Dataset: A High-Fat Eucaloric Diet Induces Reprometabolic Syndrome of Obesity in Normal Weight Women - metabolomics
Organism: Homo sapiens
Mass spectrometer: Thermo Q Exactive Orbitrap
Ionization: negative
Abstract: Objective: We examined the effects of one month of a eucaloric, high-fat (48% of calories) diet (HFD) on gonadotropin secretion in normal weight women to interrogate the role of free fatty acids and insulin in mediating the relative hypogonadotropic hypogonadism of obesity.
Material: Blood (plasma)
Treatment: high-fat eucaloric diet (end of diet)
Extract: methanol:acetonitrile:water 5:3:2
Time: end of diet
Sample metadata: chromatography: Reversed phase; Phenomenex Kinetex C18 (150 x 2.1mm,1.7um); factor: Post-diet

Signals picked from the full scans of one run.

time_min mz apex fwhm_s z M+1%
0.52 351.998 1.1e6 4 - -
0.52 426.996 1.1e6 2 - -
0.52 605.144 9.7e5 1 1 34
0.52 672.063 9.5e5 2 1 29
0.52 111.007 9.3e5 3 - -
0.52 660.072 8.9e5 3 - -
0.52 165.514 8.7e5 3 - -
0.52 405.028 8.3e5 2 - -
0.52 486.061 8.0e5 3 2 42
0.52 129.018 7.8e5 2 - -
0.52 639.095 7.6e5 4 - -
0.52 411.020 6.4e5 1 - -
0.52 268.055 5.5e5 2 - -
0.52 87.007 1.2e6 3 - -
0.52 247.094 9.4e5 3 - -
0.54 96.968 1.6e7 2 - -
0.54 144.869 1.2e6 1 - -
0.54 133.013 8.3e5 5 - -
0.54 411.031 6.5e5 3 1 25
0.55 427.008 3.1e6 2 1 12
0.55 146.866 1.5e6 2 - -
0.55 70.945 7.7e5 1 - -
0.55 378.019 7.5e5 2 2 25
0.55 444.981 5.4e5 2 - -
0.56 96.968 2.5e7 1 - -
0.56 206.869 8.5e5 3 - -
0.56 194.946 7.0e5 3 - -
0.56 144.869 1.5e6 2 - -
0.56 208.867 5.4e5 3 - -
0.57 132.945 1.1e7 3 - -
0.57 342.000 1.1e7 4 1 9
0.57 134.942 3.7e6 3 - -
0.57 78.958 2.8e6 3 - -
0.57 359.990 1.7e6 3 1 11
0.57 80.973 1.6e6 3 - -
0.57 89.968 1.3e6 2 - -
0.57 130.956 1.1e6 4 - -
0.57 477.949 1.0e6 3 1 12
0.57 94.924 1.0e6 1 - -
0.57 377.976 8.2e5 3 1 10
